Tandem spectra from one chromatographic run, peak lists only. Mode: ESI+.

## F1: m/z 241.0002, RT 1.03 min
<mz_array>52.923 130.968 133.928 134.978 136.943 137.130 154.050 162.973 163.984 164.967 179.955 180.982 181.156 184.009 192.938 193.978 207.142 238.986</mz_array>
<intensity_array>7.4 6.4 5.9 13.0 8.7 6.6 6.3 100.0 6.3 10.0 7.4 15.2 6.3 6.9 8.4 7.4 10.4 9.9</intensity_array>

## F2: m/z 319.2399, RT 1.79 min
<mz_array>91.101 150.948 162.939 162.973 164.972 165.054 179.006 179.979 180.982 191.010 207.139 208.948 240.987 241.989 242.985 259.012 260.012 317.177</mz_array>
<intensity_array>5.8 6.8 7.3 100.0 6.1 6.5 7.6 8.0 10.1 5.8 6.8 6.3 65.6 14.5 7.3 7.5 6.5 9.0</intensity_array>

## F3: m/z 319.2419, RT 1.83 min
<mz_array>143.106 162.901 162.973 163.969 164.968 167.917 177.092 180.982 198.035 209.973 231.914 239.975 240.987 242.986 257.084 258.967 259.000 317.212</mz_array>
<intensity_array>8.9 8.0 100.0 10.0 22.3 9.5 10.8 22.4 8.5 9.5 9.5 11.3 55.7 13.7 6.5 7.6 7.6 10.4</intensity_array>

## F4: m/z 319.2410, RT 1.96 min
<mz_array>57.958 118.945 136.999 160.136 161.995 162.971 163.971 166.973 166.992 180.981 182.944 183.947 239.050 240.986 241.986 242.987 270.992 317.238</mz_array>
<intensity_array>8.2 7.7 9.1 7.0 7.0 100.0 7.0 8.6 6.7 9.5 9.5 6.8 6.8 31.1 10.4 11.4 8.9 7.4</intensity_array>

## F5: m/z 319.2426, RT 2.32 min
<mz_array>69.021 128.078 134.973 137.020 162.973 164.970 181.180 197.974 231.135 231.944 234.902 240.988 242.984 243.990 264.130 296.895 317.167 317.253</mz_array>
<intensity_array>10.6 10.1 8.9 6.9 100.0 6.6 6.9 7.6 6.7 6.7 7.7 81.8 15.3 6.9 7.6 9.6 7.6 6.6</intensity_array>

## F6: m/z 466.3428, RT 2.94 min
<mz_array>185.128 189.123 209.130 241.176 319.247 320.250 326.400 337.252 338.252 395.298 412.283 413.286 414.287 430.295 431.296 432.299 448.304 449.310</mz_array>
<intensity_array>10.1 14.4 18.2 11.2 17.8 13.9 10.6 31.4 13.7 10.8 100.0 47.9 13.2 59.5 30.7 14.2 25.6 15.3</intensity_array>

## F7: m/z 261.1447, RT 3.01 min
<mz_array>55.081 101.002 107.086 136.102 137.048 140.141 149.062 183.134 184.134 184.974 185.939 221.069 222.067 223.074 234.046 243.111 245.114 259.028</mz_array>
<intensity_array>6.0 6.0 6.7 7.0 6.9 5.9 5.9 100.0 8.5 7.4 6.0 7.0 7.6 9.3 6.3 7.7 6.0 6.0</intensity_array>

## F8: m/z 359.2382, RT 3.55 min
<mz_array>93.070 133.981 155.003 169.152 171.118 194.984 195.167 219.035 235.162 244.112 274.144 281.174 282.276 315.176 327.779 328.183 341.228 357.206</mz_array>
<intensity_array>80.3 83.6 93.4 70.5 88.5 80.3 73.8 77.0 80.3 85.2 90.1 77.0 75.4 93.4 72.1 73.8 100.0 93.4</intensity_array>

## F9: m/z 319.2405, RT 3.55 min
<mz_array>117.067 117.990 143.105 145.110 151.110 152.070 156.090 162.973 173.131 173.907 209.149 239.023 240.986 243.208 256.182 259.166 283.196 285.220</mz_array>
<intensity_array>10.2 12.2 11.8 9.6 9.8 10.6 10.0 100.0 13.0 10.0 18.1 10.8 40.8 9.1 9.8 17.3 10.4 9.6</intensity_array>

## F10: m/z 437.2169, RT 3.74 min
<mz_array>127.145 131.089 167.106 191.101 210.045 213.070 215.106 237.070 280.217 282.895 288.919 300.914 313.140 343.209 372.800 389.723 417.162 428.176</mz_array>
<intensity_array>83.3 75.0 85.1 75.0 88.4 76.7 88.4 96.7 75.0 95.0 65.0 66.7 73.4 85.1 81.7 100.0 91.7 76.7</intensity_array>

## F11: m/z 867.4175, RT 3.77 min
<mz_array>207.065 213.163 438.201 453.165 454.168 455.166 457.277 464.842 693.791 736.481 863.509</mz_array>
<intensity_array>2.1 2.1 2.1 100.0 45.1 16.6 2.2 2.1 2.2 2.1 2.2</intensity_array>

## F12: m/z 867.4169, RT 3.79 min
<mz_array>437.190 453.168 454.169 455.170 456.168</mz_array>
<intensity_array>4.4 100.0 23.4 10.8 2.7</intensity_array>

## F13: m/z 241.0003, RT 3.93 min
<mz_array>99.048 105.090 114.063 139.120 140.139 158.078 162.935 162.972 163.145 163.979 164.967 174.098 178.052 180.984 193.162 215.141 239.160 241.003</mz_array>
<intensity_array>6.2 7.2 7.2 6.6 6.2 7.1 7.1 100.0 6.7 17.7 6.5 6.5 6.3 35.2 7.5 6.7 15.2 6.1</intensity_array>

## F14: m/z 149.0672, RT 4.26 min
<mz_array>98.006 105.033 105.955 106.041 107.008 119.017 126.966 127.060 131.106 131.959 133.958 134.080 141.137</mz_array>
<intensity_array>30.9 100.0 25.5 29.5 23.5 38.9 32.9 39.6 36.9 29.5 33.5 28.8 28.8</intensity_array>

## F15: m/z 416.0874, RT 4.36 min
<mz_array>100.075 103.053 105.070 120.094 122.107 133.064 149.058 167.098 173.096 193.026 194.958 196.082 214.919 278.337 296.954 337.102 338.104 339.117</mz_array>
<intensity_array>7.6 7.0 8.2 7.4 8.8 15.5 7.4 8.9 10.5 7.9 10.3 7.9 7.2 11.2 7.6 100.0 25.8 16.7</intensity_array>

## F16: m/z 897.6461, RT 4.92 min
<mz_array>211.062 212.067 229.068 289.150 307.154 325.168 326.172 343.177 383.174 384.185 411.215 412.190 479.264 497.287 508.261 575.375 611.383 612.385</mz_array>
<intensity_array>79.5 15.3 24.4 11.3 65.9 79.2 12.4 20.7 19.7 26.6 13.6 10.5 17.7 12.7 10.9 18.3 100.0 13.1</intensity_array>

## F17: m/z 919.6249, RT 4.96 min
<mz_array>211.061 229.014 229.073 279.125 291.128 307.161 331.158 347.149 349.169 405.159 421.263 473.251 501.252 611.387 633.356 634.363 635.392 639.378</mz_array>
<intensity_array>71.0 31.5 26.4 52.8 28.1 60.4 54.9 45.1 42.1 33.2 32.3 30.2 100.0 41.3 95.3 34.9 32.8 36.2</intensity_array>

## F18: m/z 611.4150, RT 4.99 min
<mz_array>199.063 211.063 212.065 229.075 241.070 247.084 307.157 308.159 323.154 325.167 326.170 337.171 343.179 354.172 383.174 479.267 480.273 575.344</mz_array>
<intensity_array>23.8 74.7 10.9 69.0 6.7 9.9 100.0 27.9 9.9 63.8 13.5 7.1 26.2 6.4 14.9 9.2 9.0 6.8</intensity_array>

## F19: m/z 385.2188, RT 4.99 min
<mz_array>74.014 149.090 157.024 163.076 184.015 195.090 200.010 207.098 248.124 255.067 289.068 307.153 309.202 310.207 343.177 383.169 383.216 385.221</mz_array>
<intensity_array>2.7 7.1 3.0 3.3 3.2 3.0 2.8 20.6 2.9 15.4 2.6 3.6 100.0 8.3 4.1 3.3 2.7 4.8</intensity_array>

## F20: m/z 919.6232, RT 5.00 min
<mz_array>211.063 229.078 279.120 308.174 313.169 325.169 331.158 349.169 365.155 405.154 435.190 519.301 611.386 615.348 633.363 635.371 639.386 789.959</mz_array>
<intensity_array>27.6 77.8 29.9 26.7 27.6 60.6 100.0 57.0 26.7 29.0 25.8 34.4 25.8 27.1 87.8 30.3 37.1 32.1</intensity_array>

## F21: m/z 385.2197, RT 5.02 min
<mz_array>101.069 109.067 128.070 149.091 193.047 207.098 211.060 243.075 255.066 289.150 291.193 292.193 307.150 309.202 310.210 325.158 345.903 383.171</mz_array>
<intensity_array>5.6 4.1 4.3 5.5 4.5 27.4 6.2 6.7 7.3 4.3 12.2 6.5 7.4 100.0 11.0 7.9 4.4 5.0</intensity_array>

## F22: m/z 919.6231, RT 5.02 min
<mz_array>211.066 229.072 239.061 269.104 307.155 331.150 332.167 349.171 383.179 384.173 405.157 501.261 503.257 519.299 611.379 633.362 634.380 635.385</mz_array>
<intensity_array>65.2 42.1 40.5 74.7 86.5 39.9 65.7 61.2 40.5 37.1 36.0 50.0 36.5 45.5 42.1 100.0 87.6 44.4</intensity_array>

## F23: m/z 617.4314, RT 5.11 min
<mz_array>215.054 217.080 229.081 247.132 250.173 281.165 291.157 309.203 310.209 313.169 315.187 330.119 331.186 332.187 333.206 334.201 387.202 452.676</mz_array>
<intensity_array>8.7 12.5 56.4 24.2 9.7 8.3 9.2 22.0 10.0 18.9 12.4 8.5 100.0 17.9 14.7 14.5 10.2 8.5</intensity_array>

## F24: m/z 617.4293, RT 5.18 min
<mz_array>116.990 147.115 149.989 161.052 175.038 177.047 193.085 229.071 238.012 313.166 314.181 315.189 331.184 333.196 337.105 349.175 361.127 401.237</mz_array>
<intensity_array>9.0 9.0 8.0 8.8 9.2 8.3 8.1 8.1 7.8 14.7 8.0 12.0 100.0 13.6 17.8 8.0 10.5 7.8</intensity_array>

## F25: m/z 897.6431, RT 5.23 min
<mz_array>165.025 183.032 201.045 307.158 308.163 323.149 325.168 326.170 327.108 331.184 341.161 343.178 451.236 452.241 575.358 611.382 612.387 613.387</mz_array>
<intensity_array>12.2 37.2 14.8 63.6 15.1 5.4 37.4 10.5 20.9 6.7 6.7 5.4 30.1 8.3 7.6 100.0 34.6 7.3</intensity_array>

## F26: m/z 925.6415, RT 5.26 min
<mz_array>177.046 189.048 229.117 307.154 309.203 313.174 314.181 331.185 353.167 355.110 357.155 381.164 387.136 619.321 639.380 640.386 922.012 923.006</mz_array>
<intensity_array>13.4 17.2 11.1 17.7 17.0 100.0 10.9 15.6 24.2 14.1 15.8 12.0 10.9 10.5 87.4 47.7 47.5 21.0</intensity_array>

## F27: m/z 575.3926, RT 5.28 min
<mz_array>95.084 149.028 149.131 234.053 235.096 264.102 277.181 291.194 292.196 307.168 308.167 309.207 309.279 321.155 325.177 350.690 434.232 437.248</mz_array>
<intensity_array>7.2 6.9 7.5 7.2 6.5 8.0 6.6 100.0 27.1 8.5 6.8 17.1 6.9 6.9 8.9 9.2 6.5 7.5</intensity_array>

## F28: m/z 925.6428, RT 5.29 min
<mz_array>160.049 177.052 307.154 309.202 313.174 314.175 332.183 350.169 353.168 357.164 635.360 639.379 640.387 641.392 642.403 922.018 923.007 923.991</mz_array>
<intensity_array>25.3 24.1 14.3 17.3 49.8 21.6 14.9 13.5 35.9 14.3 20.0 100.0 36.7 21.6 15.1 79.8 38.0 13.7</intensity_array>

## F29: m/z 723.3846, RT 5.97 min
<mz_array>161.130 213.100 225.092 269.113 316.209 332.267 341.185 363.191 365.135 366.139 367.145 379.153 381.111 382.112 382.208 383.113 426.018 485.780</mz_array>
<intensity_array>8.7 8.7 9.5 8.7 9.9 9.1 8.6 9.3 35.0 17.7 14.5 13.9 100.0 20.0 10.3 34.0 9.5 8.7</intensity_array>

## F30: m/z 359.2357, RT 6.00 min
<mz_array>70.020 105.034 111.052 135.080 147.079 159.116 160.995 163.076 164.078 200.058 229.159 245.124 264.040 271.131 301.106 316.167 329.205 341.221</mz_array>
<intensity_array>5.1 18.6 5.2 5.0 5.4 5.7 6.0 100.0 8.5 6.5 5.9 5.9 4.9 13.9 8.4 4.9 5.3 5.0</intensity_array>

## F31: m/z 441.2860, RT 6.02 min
<mz_array>177.029 207.040 231.170 239.209 243.097 249.050 249.132 269.237 322.658 365.136 365.205 366.136 367.131 373.098 383.370 402.139 411.981 439.123</mz_array>
<intensity_array>6.7 6.8 7.5 7.5 14.4 6.5 7.1 6.4 10.2 100.0 6.8 22.7 6.8 7.6 6.4 6.8 7.0 11.6</intensity_array>

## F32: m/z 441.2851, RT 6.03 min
<mz_array>125.136 145.104 147.117 159.003 163.069 179.105 243.096 282.896 285.137 286.159 365.135 366.143 367.143 379.347 384.060 395.244 438.265 439.139</mz_array>
<intensity_array>6.9 6.3 6.4 8.0 7.7 7.6 6.4 7.2 6.3 7.0 100.0 11.6 6.3 9.3 7.0 6.3 7.0 6.3</intensity_array>

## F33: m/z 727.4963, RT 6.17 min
<mz_array>161.098 216.091 226.956 274.161 283.114 283.167 312.166 361.294 362.919 363.192 365.137 509.149 523.312 541.825 644.623 687.371 687.611 717.392</mz_array>
<intensity_array>46.5 69.8 57.0 57.0 47.7 47.7 48.8 51.2 44.2 48.8 100.0 48.8 46.5 46.5 47.7 51.2 44.2 57.0</intensity_array>

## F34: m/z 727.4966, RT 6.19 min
<mz_array>105.076 134.089 158.980 179.084 197.082 203.061 262.013 272.049 277.144 319.221 361.230 413.075 419.238 472.861 481.281 503.841 667.968 725.259</mz_array>
<intensity_array>70.9 70.9 72.6 75.8 80.7 72.6 88.7 75.8 82.2 75.8 75.8 82.2 80.7 77.4 100.0 74.2 72.6 83.8</intensity_array>

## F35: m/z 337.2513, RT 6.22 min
<mz_array>82.881 88.110 121.062 148.079 149.091 164.985 177.123 194.125 205.082 222.160 223.131 235.131 236.129 272.919 319.221 320.234 321.218 335.219</mz_array>
<intensity_array>11.5 11.0 18.8 16.9 100.0 10.8 17.1 48.0 23.4 11.7 15.2 22.9 11.9 11.7 25.3 13.9 14.1 20.1</intensity_array>

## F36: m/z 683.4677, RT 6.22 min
<mz_array>113.062 147.115 159.113 199.087 247.222 301.143 331.164 345.192 353.229 365.128 371.108 389.217 463.237 505.133 537.238 595.267 642.578 681.458</mz_array>
<intensity_array>89.3 83.9 69.6 71.4 87.5 71.4 76.8 73.2 76.8 75.0 100.0 69.6 71.4 89.3 71.4 75.0 87.5 76.8</intensity_array>

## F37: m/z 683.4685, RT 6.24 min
<mz_array>151.105 199.096 199.116 239.097 287.142 301.184 303.042 319.185 322.222 357.182 367.238 442.126 482.277 511.199 612.517 641.393 644.375 681.444</mz_array>
<intensity_array>66.7 69.7 87.9 65.2 72.7 66.7 72.7 66.7 81.8 94.0 66.7 65.2 66.7 81.8 100.0 66.7 71.2 65.2</intensity_array>

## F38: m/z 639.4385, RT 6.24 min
<mz_array>123.008 239.094 243.115 273.150 301.135 307.106 335.188 338.246 353.161 359.212 365.174 366.141 414.038 512.500 513.278 547.207 593.496 596.015</mz_array>
<intensity_array>57.5 77.5 55.0 78.7 100.0 61.3 55.0 55.0 56.2 67.5 56.2 63.7 53.8 80.0 65.0 63.7 55.0 55.0</intensity_array>

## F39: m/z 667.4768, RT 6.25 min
<mz_array>209.087 225.082 238.092 239.094 257.106 258.110 335.188 336.190 351.178 352.900 353.200 353.236 354.201 359.214 372.221 439.237 440.234 631.436</mz_array>
<intensity_array>16.4 14.4 11.4 100.0 27.1 11.6 56.1 16.4 9.8 9.4 48.2 9.1 15.8 9.8 9.1 19.2 13.2 15.7</intensity_array>

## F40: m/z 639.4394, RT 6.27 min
<mz_array>165.124 193.024 212.081 239.095 257.107 257.187 282.789 301.139 335.202 353.193 359.216 365.134 366.144 426.322 553.293 581.342 633.440 636.464</mz_array>
<intensity_array>35.1 37.4 48.8 51.1 100.0 35.9 38.9 60.3 38.9 45.0 93.9 59.5 46.6 42.0 67.9 45.0 37.4 40.4</intensity_array>

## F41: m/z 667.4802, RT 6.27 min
<mz_array>237.117 239.093 240.096 251.095 253.111 257.103 275.117 287.113 335.187 336.194 353.199 355.205 359.219 371.211 439.232 535.334 536.332 632.433</mz_array>
<intensity_array>13.1 100.0 12.8 13.5 12.8 67.7 16.1 15.4 86.3 17.5 87.4 14.5 17.1 37.5 23.4 14.2 17.5 12.2</intensity_array>

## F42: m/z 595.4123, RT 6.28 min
<mz_array>141.090 149.099 221.111 236.076 243.118 243.214 244.131 257.115 261.134 271.154 291.228 298.951 301.074 319.228 331.085 395.189 509.268 593.485</mz_array>
<intensity_array>60.0 56.7 100.0 56.7 81.1 52.2 67.8 56.7 58.9 50.0 53.4 55.6 52.2 52.2 52.2 58.9 52.2 80.0</intensity_array>

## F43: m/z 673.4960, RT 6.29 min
<mz_array>149.092 159.040 173.052 191.067 216.110 235.127 245.112 257.112 258.109 337.232 341.206 342.217 343.211 353.201 359.217 360.219 361.231 362.236</mz_array>
<intensity_array>5.5 5.1 7.3 25.8 4.3 6.0 11.1 13.3 6.5 29.1 20.0 4.9 5.2 5.3 100.0 33.7 14.5 4.2</intensity_array>

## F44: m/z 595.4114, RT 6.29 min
<mz_array>131.090 160.124 169.106 171.066 182.106 191.173 195.145 237.123 243.084 265.112 280.234 353.177 445.334 467.265 479.393 509.275 537.036 593.480</mz_array>
<intensity_array>68.1 66.0 69.2 59.6 51.1 56.4 57.5 52.2 57.5 57.5 58.5 63.8 54.3 53.2 52.2 100.0 64.9 93.7</intensity_array>

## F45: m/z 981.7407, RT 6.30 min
<mz_array>239.094 240.098 257.105 258.113 275.115 335.188 336.190 353.199 354.204 359.216 371.210 439.232 535.333 536.330 631.421 667.444 668.444 673.462</mz_array>
<intensity_array>100.0 11.1 69.8 12.1 18.1 88.5 30.7 85.3 8.5 22.1 22.4 17.5 39.9 19.0 9.9 96.5 25.6 17.5</intensity_array>

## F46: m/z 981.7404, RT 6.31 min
<mz_array>239.094 240.099 243.084 245.111 257.105 275.114 335.189 336.193 353.200 354.202 359.218 371.209 439.234 535.328 536.334 667.444 668.448 673.459</mz_array>
<intensity_array>83.3 13.6 12.6 11.7 39.8 12.0 80.3 15.5 48.1 18.0 25.4 19.3 24.5 39.0 18.5 100.0 44.8 13.7</intensity_array>

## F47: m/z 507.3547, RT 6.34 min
<mz_array>139.071 155.069 171.065 199.031 199.105 214.133 215.089 240.136 275.117 284.116 329.216 335.193 336.193 353.200 354.398 421.283 505.341 505.438</mz_array>
<intensity_array>58.8 75.0 66.3 65.0 66.3 63.8 55.0 65.0 65.0 75.0 62.5 100.0 62.5 56.3 56.3 60.0 57.5 57.5</intensity_array>

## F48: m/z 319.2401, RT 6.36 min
<mz_array>143.166 153.025 164.085 183.131 188.139 207.068 213.163 239.096 244.231 257.102 273.226 285.225 299.171 301.228 303.234 307.138 315.216 317.122</mz_array>
<intensity_array>41.2 42.6 38.2 36.0 36.0 38.2 36.0 100.0 43.4 65.5 42.6 69.9 39.7 36.8 97.8 39.0 40.4 44.9</intensity_array>

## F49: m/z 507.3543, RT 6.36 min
<mz_array>106.035 149.096 155.072 203.078 239.095 243.112 257.102 275.124 289.078 292.040 317.107 318.887 335.187 348.659 351.690 397.213 421.216 431.210</mz_array>
<intensity_array>58.7 61.2 63.7 68.7 80.0 56.2 91.3 67.5 55.0 70.0 90.0 78.7 100.0 76.2 71.2 56.2 56.2 62.5</intensity_array>

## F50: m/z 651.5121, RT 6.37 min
<mz_array>177.125 235.130 236.133 319.225 337.235 338.237 339.241</mz_array>
<intensity_array>3.5 27.7 5.5 3.3 100.0 25.0 3.3</intensity_array>

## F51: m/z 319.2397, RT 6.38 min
<mz_array>121.115 135.075 137.060 163.145 183.137 185.140 189.147 203.107 203.140 206.056 248.175 255.181 258.108 285.219 301.220 302.208 303.232 317.208</mz_array>
<intensity_array>53.2 70.3 55.0 72.1 47.7 55.8 50.4 70.3 49.5 48.6 48.6 50.4 64.0 48.6 100.0 81.1 50.4 84.7</intensity_array>

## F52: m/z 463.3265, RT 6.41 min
<mz_array>99.047 153.017 162.087 201.076 207.171 272.125 296.132 308.097 329.320 335.196 352.183 353.199 377.194 384.068 405.242 411.205 425.998 461.218</mz_array>
<intensity_array>65.2 54.3 48.9 54.3 48.9 55.4 56.5 67.4 53.3 100.0 54.3 54.3 79.3 50.0 55.4 53.3 50.0 53.3</intensity_array>

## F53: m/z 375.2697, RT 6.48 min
<mz_array>105.074 177.090 181.058 191.061 193.146 211.066 217.134 222.175 233.144 247.091 249.107 249.135 270.254 273.071 279.157 289.079 295.202 335.191</mz_array>
<intensity_array>96.3 100.0 74.1 85.2 85.2 100.0 74.1 94.4 74.1 74.1 88.9 77.8 81.5 83.4 74.1 81.5 96.3 90.7</intensity_array>

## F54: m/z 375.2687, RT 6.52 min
<mz_array>155.102 161.037 183.142 195.070 221.111 244.134 273.058 295.188 297.243 317.158 335.184 336.174 337.160 355.169 355.240 356.154 359.182 373.178</mz_array>
<intensity_array>85.3 81.4 66.7 64.0 70.7 68.0 69.3 73.4 68.0 65.3 89.3 64.0 68.0 100.0 70.7 65.3 64.0 86.7</intensity_array>

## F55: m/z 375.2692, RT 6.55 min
<mz_array>121.098 125.063 139.109 140.115 149.099 155.104 171.061 191.102 236.113 245.083 279.229 289.007 292.166 319.178 336.203 359.307 373.162 373.234</mz_array>
<intensity_array>52.1 57.4 59.5 51.0 54.2 46.8 54.2 47.9 52.1 51.0 100.0 48.9 48.9 47.9 47.9 48.9 85.1 79.7</intensity_array>

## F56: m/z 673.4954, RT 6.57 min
<mz_array>140.122 199.082 215.060 217.079 228.081 229.079 230.075 329.212 337.229 341.210 341.861 342.384 359.217 360.219 361.231 371.168 379.146 514.332</mz_array>
<intensity_array>10.3 8.1 10.8 17.7 8.3 50.4 9.5 7.9 15.3 10.7 8.8 8.6 100.0 28.9 12.2 10.3 9.6 7.9</intensity_array>

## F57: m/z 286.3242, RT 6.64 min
<mz_array>101.003 137.130 167.035 169.197 179.977 199.054 201.810 226.261 227.139 257.231 267.118 267.203 268.295 269.296 271.708 284.336</mz_array>
<intensity_array>40.7 41.8 47.3 49.5 42.9 39.6 45.1 60.4 49.5 40.7 60.4 44.0 60.4 50.6 70.4 100.0</intensity_array>

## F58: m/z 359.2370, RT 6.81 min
<mz_array>159.080 231.134 243.103 243.944 248.024 263.132 272.174 278.126 283.156 289.183 298.256 299.164 313.180 314.184 319.160 340.126 352.825 357.151</mz_array>
<intensity_array>39.3 63.2 54.7 45.3 39.3 50.4 100.0 48.7 42.7 42.7 41.0 43.6 54.7 39.3 40.2 39.3 41.0 66.7</intensity_array>

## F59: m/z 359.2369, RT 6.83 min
<mz_array>99.023 101.002 146.086 166.074 171.032 189.019 232.143 234.157 272.173 280.211 299.106 300.850 313.175 317.089 319.161 342.215 357.155 357.205</mz_array>
<intensity_array>23.5 24.5 24.0 23.5 23.5 25.0 29.1 31.1 63.3 32.7 32.7 26.5 100.0 30.1 28.6 32.7 36.7 25.0</intensity_array>

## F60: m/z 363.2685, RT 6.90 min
<mz_array>121.107 135.079 175.110 193.088 223.102 223.131 226.952 234.160 235.131 236.132 244.144 247.168 251.053 251.210 275.163 283.090 286.313 300.692</mz_array>
<intensity_array>9.5 13.6 14.7 9.2 9.7 18.4 12.7 12.4 100.0 30.9 10.9 13.9 10.3 12.2 27.6 9.4 11.7 9.5</intensity_array>

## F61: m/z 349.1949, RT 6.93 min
<mz_array>105.071 133.107 137.074 165.158 166.102 191.144 201.121 218.124 220.141 221.114 235.128 261.146 289.216 305.210 309.201 328.242 331.252 347.217</mz_array>
<intensity_array>57.5 32.9 32.9 33.6 38.4 32.9 32.9 40.4 71.2 46.6 40.4 80.9 59.6 67.8 56.8 37.0 34.9 100.0</intensity_array>

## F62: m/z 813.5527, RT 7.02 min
<mz_array>95.092 174.102 203.103 206.131 217.116 225.083 226.949 229.116 259.126 259.170 261.116 341.211 377.229 379.046 393.204 411.243 528.063 811.482</mz_array>
<intensity_array>43.6 44.4 53.0 44.4 45.3 45.3 59.0 54.7 64.1 53.8 47.8 59.8 100.0 44.4 58.1 47.0 46.1 47.0</intensity_array>

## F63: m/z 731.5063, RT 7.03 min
<mz_array>158.968 161.138 226.949 227.953 243.811 259.142 266.891 340.161 359.663 377.231 378.231 379.231 386.855 431.262 475.211 645.970 727.459 728.507</mz_array>
<intensity_array>8.6 6.9 12.7 7.4 7.8 7.4 6.9 7.8 7.4 100.0 35.7 26.1 7.2 11.9 7.0 7.2 11.9 8.5</intensity_array>

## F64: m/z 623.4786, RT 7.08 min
<mz_array>152.082 177.124 178.129 181.081 193.082 305.207 322.239 323.218 324.223 325.220</mz_array>
<intensity_array>3.6 12.0 2.2 2.7 2.6 3.5 2.1 100.0 17.1 3.9</intensity_array>

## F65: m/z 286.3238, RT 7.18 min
<mz_array>95.082 96.088 113.092 119.085 123.119 125.139 133.080 136.118 150.998 151.109 168.122 206.197 217.194 218.206 220.213 235.207 267.252 284.330</mz_array>
<intensity_array>9.7 9.7 9.7 9.5 12.0 10.6 10.1 10.4 9.7 10.6 10.6 16.5 14.8 9.5 9.7 13.9 11.2 100.0</intensity_array>

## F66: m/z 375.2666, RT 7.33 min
<mz_array>105.955 107.087 140.109 149.060 158.953 163.110 178.978 183.104 205.006 249.107 255.133 267.158 291.130 295.226 315.237 327.193 364.723 373.185</mz_array>
<intensity_array>65.7 100.0 68.5 71.4 62.9 58.6 74.3 58.6 54.3 62.9 77.1 55.7 75.7 62.9 68.5 70.0 84.3 71.4</intensity_array>

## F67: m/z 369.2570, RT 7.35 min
<mz_array>139.036 175.149 212.069 223.160 232.929 233.065 238.106 240.174 249.120 267.122 267.162 270.231 273.062 285.154 307.226 328.112 367.222 367.298</mz_array>
<intensity_array>87.3 45.2 50.5 63.2 54.7 52.6 57.9 46.3 49.5 44.2 82.1 46.3 57.9 65.2 45.2 47.4 69.5 100.0</intensity_array>

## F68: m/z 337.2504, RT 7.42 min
<mz_array>110.034 123.041 149.095 151.075 174.110 177.167 193.121 194.126 209.110 213.127 222.161 235.131 263.163 266.044 269.045 281.690 319.225 335.215</mz_array>
<intensity_array>61.6 44.4 71.7 35.2 22.2 25.5 30.1 92.1 28.2 22.7 34.3 100.0 73.2 25.0 29.6 27.3 74.1 59.7</intensity_array>

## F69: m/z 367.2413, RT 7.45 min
<mz_array>130.044 139.042 173.129 177.122 178.131 193.163 194.125 194.149 195.133 201.101 231.128 267.126 293.216 345.253 347.263 365.137 365.266 365.324</mz_array>
<intensity_array>22.5 28.2 45.1 28.2 21.6 24.0 41.3 21.6 22.5 29.1 28.6 22.5 26.8 22.5 31.0 100.0 63.4 24.4</intensity_array>

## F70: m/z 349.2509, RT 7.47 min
<mz_array>133.066 135.078 180.108 209.115 219.135 220.143 221.113 221.147 222.117 261.145 262.150 262.237 291.232 308.259 309.263 331.223 345.815 347.253</mz_array>
<intensity_array>12.5 16.1 13.3 32.7 18.8 62.5 72.8 32.9 21.8 100.0 17.5 12.7 16.7 15.9 14.9 21.2 14.9 18.6</intensity_array>

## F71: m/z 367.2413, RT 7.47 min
<mz_array>150.954 173.100 175.117 177.128 203.159 209.156 231.146 233.139 235.131 236.148 242.031 273.164 276.239 283.115 333.281 349.214 365.135 365.264</mz_array>
<intensity_array>30.9 36.7 30.2 30.2 36.7 61.2 36.7 33.8 84.9 45.3 32.4 38.1 41.0 30.9 39.6 36.7 69.8 100.0</intensity_array>

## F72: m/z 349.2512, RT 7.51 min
<mz_array>110.952 142.075 149.094 165.047 175.125 176.117 209.117 219.107 221.112 222.113 244.060 271.164 280.898 310.278 324.090 331.231 347.197 347.254</mz_array>
<intensity_array>6.6 7.0 6.2 6.4 7.6 6.7 11.2 7.6 100.0 8.5 6.2 6.2 6.2 6.4 6.2 9.3 25.9 58.0</intensity_array>

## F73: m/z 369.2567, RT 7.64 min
<mz_array>97.974 119.088 145.111 151.114 157.102 175.152 199.159 231.177 241.190 270.232 273.175 285.169 286.143 291.168 309.218 310.221 314.115 367.225</mz_array>
<intensity_array>8.7 8.7 12.1 9.6 14.4 9.6 8.7 10.2 8.5 12.7 9.3 10.4 16.6 8.5 100.0 9.6 14.1 9.0</intensity_array>

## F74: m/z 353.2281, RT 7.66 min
<mz_array>101.003 164.841 167.058 170.999 199.077 208.104 267.162 273.183 274.187 275.196 276.196 285.174 286.179 303.185 309.242 314.206 332.217 337.264</mz_array>
<intensity_array>50.0 42.5 36.3 37.7 34.2 41.1 100.0 78.1 38.3 52.7 55.5 83.5 36.3 92.4 80.8 56.8 52.0 62.3</intensity_array>

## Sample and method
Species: Cyanobacteria
Mass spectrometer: maXis
Preparation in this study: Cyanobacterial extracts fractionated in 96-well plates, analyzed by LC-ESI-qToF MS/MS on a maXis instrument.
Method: LC-ESI-qToF MS/MS, maXis
Project: Cyanobacteria
MassIVE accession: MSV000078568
